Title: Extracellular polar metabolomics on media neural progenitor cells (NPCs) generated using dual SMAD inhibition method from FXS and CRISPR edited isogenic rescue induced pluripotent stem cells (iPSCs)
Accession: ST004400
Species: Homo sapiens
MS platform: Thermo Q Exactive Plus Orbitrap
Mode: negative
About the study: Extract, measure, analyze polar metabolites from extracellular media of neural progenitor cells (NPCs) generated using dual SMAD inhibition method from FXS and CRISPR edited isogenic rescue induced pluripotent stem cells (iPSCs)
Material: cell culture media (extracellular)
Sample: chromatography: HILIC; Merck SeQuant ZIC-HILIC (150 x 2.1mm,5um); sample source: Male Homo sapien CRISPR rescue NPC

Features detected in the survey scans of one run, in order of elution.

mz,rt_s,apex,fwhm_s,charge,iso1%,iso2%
120.019,440,1.7e5,27,-,-,-
94.003,440,1.7e5,16,-,-,-
166.061,440,1.5e5,27,-,-,-
132.019,440,1.3e5,10,-,-,-
135.066,440,1.3e5,23,-,-,-
140.045,440,1.2e5,14,-,-,-
176.046,440,1.1e5,11,-,-,-
217.072,440,9.4e4,10,-,-,-
110.043,440,8.7e4,10,-,-,-
149.035,440,8.7e4,9,-,-,-
211.785,440,8.5e4,9,-,-,-
177.041,440,8.0e4,13,-,-,-
138.055,440,7.8e4,19,-,-,-
153.030,440,7.5e4,7,-,-,-
417.180,441,6.4e4,13,1,22,31
92.927,442,6.0e5,7,-,-,-
255.882,442,2.7e5,13,-,-,-
191.056,442,2.0e5,17,-,-,-
253.086,442,1.6e5,12,-,-,-
210.786,442,1.3e5,9,-,-,-
142.040,442,1.3e5,13,-,-,-
178.061,442,1.2e5,29,-,-,-
162.030,442,1.0e5,21,-,-,-
94.977,442,9.6e4,7,-,-,-
253.737,442,8.7e4,9,-,-,-
256.836,442,7.8e4,9,1,25,88
188.093,442,7.7e4,11,-,-,-
220.083,442,6.5e4,7,-,-,-
329.153,442,6.5e4,7,-,-,-
328.169,442,1.6e5,9,1,22,31
230.904,443,3.8e5,7,-,-,-
155.910,443,3.8e5,9,-,-,-
293.176,443,3.3e5,14,1,19,-
208.789,443,2.6e5,9,-,-,-
157.907,443,2.6e5,9,-,-,-
206.792,443,2.1e5,9,-,-,-
169.833,443,2.1e5,30,-,-,-
256.879,443,2.0e5,10,-,-,-
167.836,443,1.6e5,14,-,-,-
130.956,443,1.4e5,16,-,-,-
209.787,443,1.2e5,11,-,-,-
171.831,443,1.2e5,14,-,-,-
257.939,443,9.8e4,19,-,-,-
229.072,443,7.1e4,96,-,-,-
255.837,443,6.6e4,7,-,-,-
374.869,444,1.2e5,7,-,-,-
180.826,445,7.0e5,11,-,-,-
184.822,445,6.3e5,11,-,-,-
134.893,445,6.3e5,29,-,-,-
212.928,445,3.3e5,17,-,-,-
232.901,445,2.0e5,7,-,-,-
136.890,445,1.9e5,30,-,-,-
104.024,445,1.2e5,11,-,-,-
358.856,445,1.1e5,7,1,13,-
178.833,445,8.6e4,6,-,-,-
231.904,445,7.5e4,7,-,-,-
295.097,445,6.0e4,10,-,-,-
138.874,446,8.1e5,14,-,-,-
136.876,446,7.7e5,16,-,-,-
336.899,446,7.3e5,13,1,21,11
163.839,446,6.2e5,23,-,-,-
174.838,446,5.6e5,10,-,-,-
166.834,446,4.2e5,20,-,-,-
172.841,446,3.7e5,10,-,-,-
176.836,446,3.5e5,9,-,-,-
167.833,446,1.7e5,19,-,-,-
335.902,446,1.6e5,10,-,-,-
156.056,446,1.2e5,6,-,-,-
376.866,446,1.0e5,9,-,-,-
356.858,446,8.1e4,7,-,-,-
126.019,446,8.0e4,19,-,-,-
375.869,446,6.2e4,6,-,-,-
362.027,446,1.7e5,11,-,-,-
134.864,448,4.1e5,31,-,-,-
136.862,448,2.5e5,27,-,-,-
140.871,448,2.2e5,17,-,-,-
150.041,448,1.3e5,67,-,-,-
199.062,448,1.1e5,11,-,-,-
89.013,448,9.6e4,7,-,-,-
152.883,448,9.1e4,6,-,-,-
389.019,448,7.9e4,9,-,-,-
366.969,448,7.8e4,7,-,-,-
363.023,448,6.6e5,11,1,15,8
311.912,448,2.9e5,13,-,-,-
396.865,448,1.2e5,14,1,32,17
257.925,449,3.2e5,13,-,-,-
275.935,449,1.8e5,13,-,-,-
277.931,449,1.3e5,13,-,-,-
178.072,449,1.0e5,30,-,-,-
371.009,449,8.0e4,11,-,-,-
278.929,449,8.0e4,13,-,-,-
218.068,449,7.6e4,7,-,-,-
92.959,449,7.5e4,9,-,-,-
249.024,449,6.6e4,11,-,-,-
276.932,449,7.0e5,13,-,-,-
267.035,449,1.6e5,9,-,-,-
371.136,449,8.6e4,11,1,19,-
315.905,449,7.1e4,14,-,-,-
133.886,451,4.0e5,17,-,-,-
168.831,451,1.9e5,19,-,-,-
197.957,451,1.3e5,11,-,-,-
295.026,451,9.3e4,10,-,-,-
295.050,451,9.3e4,16,-,-,-
301.099,451,6.4e4,10,-,-,-
331.014,451,5.9e4,14,-,-,-
329.923,452,3.1e5,13,-,-,-
248.054,452,2.6e5,13,-,-,-
196.064,452,2.3e5,16,-,-,-
207.068,452,1.9e5,11,-,-,-
441.000,452,1.2e5,13,1,21,-
260.918,452,1.2e5,13,-,-,-
192.889,452,1.1e5,10,-,-,-
252.942,452,9.6e4,10,-,-,-
155.946,452,8.8e4,10,-,-,-
223.028,452,7.8e4,13,-,-,-
132.945,452,7.4e4,7,-,-,-
176.057,452,6.7e4,6,-,-,-
224.040,452,6.3e4,9,-,-,-
390.886,452,6.2e4,9,-,-,-
137.046,452,6.2e4,6,-,-,-
259.921,452,2.1e5,13,1,20,-
484.880,452,1.0e5,11,1,28,21
510.877,452,7.8e4,11,1,34,-
198.954,453,4.3e5,13,-,-,-
174.946,453,1.7e5,14,-,-,-
191.019,453,1.2e5,11,-,-,-
312.899,453,1.2e5,12,1,14,-
108.901,453,9.8e4,13,-,-,-
247.061,453,6.2e4,13,-,-,-
268.901,454,3.9e5,12,-,-,-
365.889,454,1.6e5,10,-,-,-
293.891,454,1.5e5,10,1,9,8
379.082,454,1.3e5,20,-,-,-
430.836,454,1.2e5,8,1,34,25
508.813,454,8.1e4,9,1,42,28
388.892,454,6.8e4,11,1,24,-
424.856,454,6.6e4,9,1,20,39
144.869,455,6.5e5,11,-,-,-
287.912,455,6.5e5,14,1,14,46
146.866,455,6.4e5,13,-,-,-
306.077,455,6.0e5,11,1,13,-
234.921,455,5.5e5,14,-,-,-
370.869,455,5.3e5,9,1,25,17
346.891,455,3.1e5,13,1,16,50
78.958,455,3.0e5,13,-,-,-
86.939,455,2.2e5,19,-,-,-
346.879,455,2.2e5,9,1,31,48
270.899,455,1.5e5,15,-,-,-
442.867,455,1.4e5,9,1,28,50
190.892,455,1.1e5,10,-,-,-
292.892,455,7.2e5,11,-,-,-
352.858,455,7.5e4,9,-,-,-
364.889,456,7.6e5,10,-,-,-
246.057,456,6.9e5,17,-,-,-
130.929,456,5.9e5,19,-,-,-
197.022,456,4.7e5,14,-,-,-
105.018,456,4.1e5,44,-,-,-
366.886,456,3.8e5,11,1,19,-
116.034,456,2.4e5,50,-,-,-
148.863,456,2.2e5,13,-,-,-
110.925,456,2.2e5,17,-,-,-
135.030,456,1.9e5,9,-,-,-
290.906,456,1.8e5,14,-,-,-
311.902,456,1.7e5,13,-,-,-
103.002,456,1.5e5,21,-,-,-
112.922,456,1.5e5,17,-,-,-
199.018,456,1.4e5,16,-,-,-
131.044,456,1.3e5,24,-,-,-
137.939,456,1.2e5,27,-,-,-
154.915,456,1.2e5,10,-,-,-
294.888,456,1.1e5,10,-,-,-
150.886,456,1.1e5,9,-,-,-
130.883,456,9.3e4,9,-,-,-
257.819,456,7.0e4,6,-,-,-
269.901,456,7.0e4,13,-,-,-
255.822,456,6.5e4,6,-,-,-
169.061,456,6.4e4,6,-,-,-
120.028,456,6.3e4,7,-,-,-
165.836,458,6.0e5,23,-,-,-
377.086,458,4.1e5,17,-,-,-
282.034,458,3.4e5,6,-,-,-
215.019,458,3.3e5,13,-,-,-
438.985,458,1.6e5,5,1,24,-
171.077,458,1.5e5,38,-,-,-
132.041,458,1.1e5,29,-,-,-
94.976,458,1.1e5,13,-,-,-
179.034,458,9.2e4,17,-,-,-
268.801,458,9.1e4,14,-,-,-
243.044,458,7.4e4,11,-,-,-
262.784,458,6.6e4,16,-,-,-
318.010,458,4.6e5,6,-,-,-
360.011,458,1.9e5,6,-,-,-
279.039,458,1.3e5,17,1,11,-
162.838,459,8.1e5,30,-,-,-
361.007,459,7.6e5,5,1,16,6
162.893,459,3.4e5,20,-,-,-
120.900,459,3.1e5,20,-,-,-
121.032,459,2.0e5,21,-,-,-
127.938,459,1.2e5,17,-,-,-
230.904,459,9.6e4,6,-,-,-
345.080,459,7.6e4,13,-,-,-
232.901,459,6.9e4,4,-,-,-
471.079,459,6.7e4,4,-,-,-
369.121,459,3.4e5,9,1,14,-
160.841,461,7.8e5,30,-,-,-
132.867,461,7.7e5,29,-,-,-
160.896,461,3.2e5,23,-,-,-
368.124,461,1.2e5,6,-,-,-
164.890,461,1.1e5,19,-,-,-
118.903,462,8.3e5,11,-,-,-
108.019,462,8.2e5,6,-,-,-
186.078,462,8.2e5,6,-,-,-
124.050,462,8.1e5,6,-,-,-
105.045,462,7.6e5,7,-,-,-
82.040,462,7.5e5,6,-,-,-
150.066,462,7.4e5,6,-,-,-
98.023,462,7.4e5,6,-,-,-
147.067,462,7.2e5,6,-,-,-
110.035,462,7.1e5,6,-,-,-
172.062,462,6.8e5,6,-,-,-
162.066,462,6.6e5,6,-,-,-
189.077,462,6.5e5,6,-,-,-
199.804,462,6.3e5,9,-,-,-
125.034,462,6.2e5,6,-,-,-
198.078,462,5.9e5,6,-,-,-
202.073,462,5.8e5,6,-,-,-
146.035,462,5.6e5,6,-,-,-
187.062,462,5.6e5,6,-,-,-
119.024,462,5.2e5,6,-,-,-
144.056,462,5.1e5,6,-,-,-
216.088,462,4.7e5,68,-,-,-
173.046,462,4.6e5,6,-,-,-
173.082,462,4.6e5,6,-,-,-
160.051,462,4.2e5,7,-,-,-
164.046,462,4.1e5,6,-,-,-
190.072,462,4.1e5,6,-,-,-
133.040,462,4.0e5,6,-,-,-
185.082,462,3.8e5,6,-,-,-
116.024,462,3.8e5,6,-,-,-
146.071,462,3.8e5,6,-,-,-
152.046,462,3.6e5,6,-,-,-
139.050,462,3.6e5,6,-,-,-
135.030,462,3.5e5,11,-,-,-
174.066,462,3.5e5,6,-,-,-
210.078,462,3.4e5,7,-,-,-
201.077,462,3.4e5,6,-,-,-
123.019,462,3.3e5,6,-,-,-
138.066,462,3.3e5,6,-,-,-
99.019,462,3.3e5,6,-,-,-
200.093,462,3.2e5,6,-,-,-
166.061,462,3.2e5,6,-,-,-
135.055,462,3.2e5,4,-,-,-
150.030,462,3.2e5,6,-,-,-
228.089,462,3.2e5,3,-,-,-
213.089,462,3.1e5,7,-,-,-
188.057,462,3.0e5,6,-,-,-
161.082,462,3.0e5,6,-,-,-
183.067,462,2.8e5,6,-,-,-
97.039,462,2.7e5,6,-,-,-
151.050,462,2.7e5,6,-,-,-
225.089,462,2.6e5,3,-,-,-
200.057,462,2.6e5,6,-,-,-
193.072,462,2.5e5,6,-,-,-
113.034,462,2.4e5,6,-,-,-
243.100,462,2.3e5,3,-,-,-
217.018,462,2.2e5,20,-,-,-
162.077,462,2.1e5,4,-,-,-
191.093,462,2.1e5,10,-,-,-
169.051,462,2.1e5,6,-,-,-
230.105,462,2.0e5,3,-,-,-
199.061,462,1.9e5,6,-,-,-
226.073,462,1.9e5,3,-,-,-
258.982,462,1.8e5,6,-,-,-
255.100,462,1.7e5,4,-,-,-
182.046,462,1.6e5,6,-,-,-
232.084,462,1.6e5,3,-,-,-
240.089,462,1.5e5,4,-,-,-
229.084,462,1.5e5,4,-,-,-
223.073,462,1.5e5,4,-,-,-
239.105,462,1.5e5,4,-,-,-
167.836,462,1.5e5,7,-,-,-
227.104,462,1.4e5,4,-,-,-
251.105,462,1.3e5,3,-,-,-
170.046,462,1.3e5,46,-,-,-
171.831,462,1.3e5,6,-,-,-
269.116,462,1.2e5,4,-,-,-
201.801,462,1.2e5,11,-,-,-
149.035,462,1.2e5,6,-,-,-
224.093,462,1.1e5,6,-,-,-
231.088,462,1.1e5,4,-,-,-
268.095,462,9.2e4,4,-,-,-
282.111,462,9.0e4,4,-,-,-
249.089,462,8.9e4,4,-,-,-
234.099,462,8.7e4,4,-,-,-
154.050,462,8.7e4,13,-,-,-
239.069,462,8.6e4,4,-,-,-
144.029,462,8.4e4,10,-,-,-
220.083,462,8.2e4,4,-,-,-
221.067,462,7.9e4,4,-,-,-
264.100,462,7.6e4,6,-,-,-
168.066,462,7.1e4,7,-,-,-
242.068,462,7.0e4,4,-,-,-
256.120,462,6.9e4,4,-,-,-
221.104,462,6.9e4,4,-,-,-
138.055,462,6.8e4,14,-,-,-
247.022,462,6.6e4,4,-,-,-
250.085,462,6.5e4,4,-,-,-
233.067,462,6.2e4,4,-,-,-
253.121,462,6.0e4,7,-,-,-
96.976,463,7.8e5,6,-,-,-
73.028,463,7.8e5,20,-,-,-
217.021,463,2.4e5,9,-,-,-
260.980,463,1.6e5,9,-,-,-
213.971,463,1.3e5,6,-,-,-
187.097,463,1.3e5,26,-,-,-
216.927,463,7.6e4,10,-,-,-
294.013,465,1.8e5,4,1,33,32
276.997,465,1.7e5,11,-,-,-
247.985,465,6.0e4,4,-,-,-
95.012,466,6.5e5,9,-,-,-
215.041,466,5.6e5,19,-,-,-
255.822,466,4.1e5,5,-,-,-
257.819,466,3.8e5,5,-,-,-
257.033,466,1.8e5,13,-,-,-
217.040,466,1.2e5,11,-,-,-
259.816,466,1.2e5,5,-,-,-
146.024,466,8.9e4,13,-,-,-
275.000,467,4.0e5,13,1,3,-
239.023,467,3.5e5,28,1,4,3
303.921,467,1.1e5,5,-,-,-
256.989,467,7.7e4,14,-,-,-
200.041,468,1.3e5,9,-,-,-
157.086,468,1.0e5,14,-,-,-
339.897,468,6.7e4,4,-,-,-
193.065,469,6.8e5,11,-,-,-
121.040,469,6.1e5,6,-,-,-
382.075,469,3.1e5,13,-,-,-
72.008,469,2.8e5,16,-,-,-
94.976,469,1.6e5,7,-,-,-
233.043,469,1.5e5,20,-,-,-
126.055,469,1.3e5,16,-,-,-
164.046,469,1.1e5,7,-,-,-
134.071,469,1.1e5,6,-,-,-
165.066,469,9.7e4,10,-,-,-
117.054,469,9.6e4,13,-,-,-
214.018,469,9.4e4,6,-,-,-
370.987,469,8.6e4,17,-,-,-
212.020,471,2.3e5,10,-,-,-
177.077,471,1.5e5,7,-,-,-
164.071,471,1.3e5,17,-,-,-
215.135,471,1.2e5,6,-,-,-
123.019,471,1.2e5,6,-,-,-
215.066,471,1.2e5,10,-,-,-
143.047,471,9.7e4,6,-,-,-
188.057,471,9.4e4,6,-,-,-
91.029,472,6.2e5,7,-,-,-
82.028,472,4.5e5,11,-,-,-
211.076,472,4.5e5,16,-,-,-
280.104,472,2.9e5,13,-,-,-
108.055,472,2.4e5,16,-,-,-
156.065,472,2.3e5,7,-,-,-
154.067,472,2.0e5,7,-,-,-
328.028,472,1.0e5,10,-,-,-
174.066,472,9.9e4,6,-,-,-
111.044,472,9.0e4,13,-,-,-
157.030,472,8.9e4,14,-,-,-
200.093,472,8.8e4,7,-,-,-
295.103,472,8.6e4,8,-,-,-
152.071,472,7.4e4,10,-,-,-
203.093,472,6.5e4,7,-,-,-
331.114,472,4.7e5,9,1,12,-
110.071,473,5.5e5,14,-,-,-
176.043,473,3.8e5,11,-,-,-
154.054,473,2.7e5,9,-,-,-
180.041,473,1.2e5,13,-,-,-
244.083,473,1.1e5,16,-,-,-
236.052,473,1.1e5,12,1,11,-
152.034,473,1.0e5,24,-,-,-
212.075,473,1.0e5,24,-,-,-
171.102,473,1.0e5,21,-,-,-
366.049,473,9.2e4,8,-,-,-
168.066,473,8.4e4,7,-,-,-
97.181,473,8.3e4,11,-,-,-
117.045,473,7.6e4,6,-,-,-
307.000,473,6.9e4,4,-,-,-
292.017,473,6.1e4,10,-,-,-
141.018,475,5.5e5,21,-,-,-
151.039,475,1.5e5,24,-,-,-
376.082,475,1.3e5,16,-,-,-
365.052,475,1.2e5,12,-,-,-
394.092,475,1.1e5,14,-,-,-
153.016,475,9.7e4,13,-,-,-
139.003,475,8.2e4,6,-,-,-
119.047,475,7.7e4,7,-,-,-
406.005,475,6.7e4,9,-,-,-
196.072,476,6.7e5,13,-,-,-
77.968,476,6.7e5,192,-,-,-
155.058,476,4.6e5,14,-,-,-
160.060,476,4.1e5,18,-,-,-
159.029,476,4.1e5,83,-,-,-
